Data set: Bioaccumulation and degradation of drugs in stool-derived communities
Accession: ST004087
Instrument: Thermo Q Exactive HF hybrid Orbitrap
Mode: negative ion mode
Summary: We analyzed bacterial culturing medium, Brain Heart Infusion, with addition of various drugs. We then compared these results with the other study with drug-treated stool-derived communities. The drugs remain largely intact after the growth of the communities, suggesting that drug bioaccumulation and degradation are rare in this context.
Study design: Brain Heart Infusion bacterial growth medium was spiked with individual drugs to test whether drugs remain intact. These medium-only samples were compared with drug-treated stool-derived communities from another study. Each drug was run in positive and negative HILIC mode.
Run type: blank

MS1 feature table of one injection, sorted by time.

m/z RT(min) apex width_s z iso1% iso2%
351.0284 0.43 8.6e4 4 - - -
377.2185 0.43 8.3e4 3 - - -
415.1605 0.43 8.1e4 2 - - -
189.9312 0.44 2.0e5 3 - - -
87.9244 0.44 1.4e5 8 - - -
393.1772 0.44 1.1e5 2 - - -
145.9410 0.44 1.0e5 2 - - -
142.9954 0.44 8.1e4 3 - - -
386.8418 0.44 1.8e5 2 - - -
362.8757 0.44 1.3e5 16 - - -
112.9984 0.44 8.7e4 4 - - -
364.1250 0.44 7.2e4 3 - - -
207.9183 0.45 1.9e5 3 - - -
117.9183 0.45 6.8e4 3 - - -
323.0904 0.45 6.3e4 6 - - -
131.9436 0.46 1.3e5 3 - - -
132.9227 0.46 1.1e5 6 - - -
98.9383 0.46 1.0e5 6 - - -
134.8939 0.46 9.1e4 3 - - -
219.8451 0.46 9.1e4 4 - - -
115.0029 0.46 8.8e4 3 - - -
113.9254 0.46 8.6e4 6 - - -
163.8970 0.46 6.1e4 2 - - -
221.8423 0.46 5.0e4 3 - - -
101.9329 0.46 2.0e5 5 - - -
129.9356 0.46 1.3e5 5 - - -
315.8335 0.46 1.2e5 4 - - -
194.9053 0.46 1.0e5 4 - - -
213.8794 0.46 9.6e4 3 - - -
317.8304 0.46 9.2e4 4 - - -
110.9749 0.46 8.1e4 4 - - -
146.9653 0.46 7.7e4 2 - - -
258.8191 0.46 5.9e4 3 - - -
197.8894 0.46 5.8e4 2 - - -
322.1143 0.46 3.8e4 2 - - -
259.8163 0.47 2.1e5 3 - - -
117.9278 0.47 2.1e5 4 - - -
248.9219 0.47 2.0e5 3 - - -
274.9863 0.47 1.9e5 3 - - -
214.8797 0.47 1.8e5 3 - - -
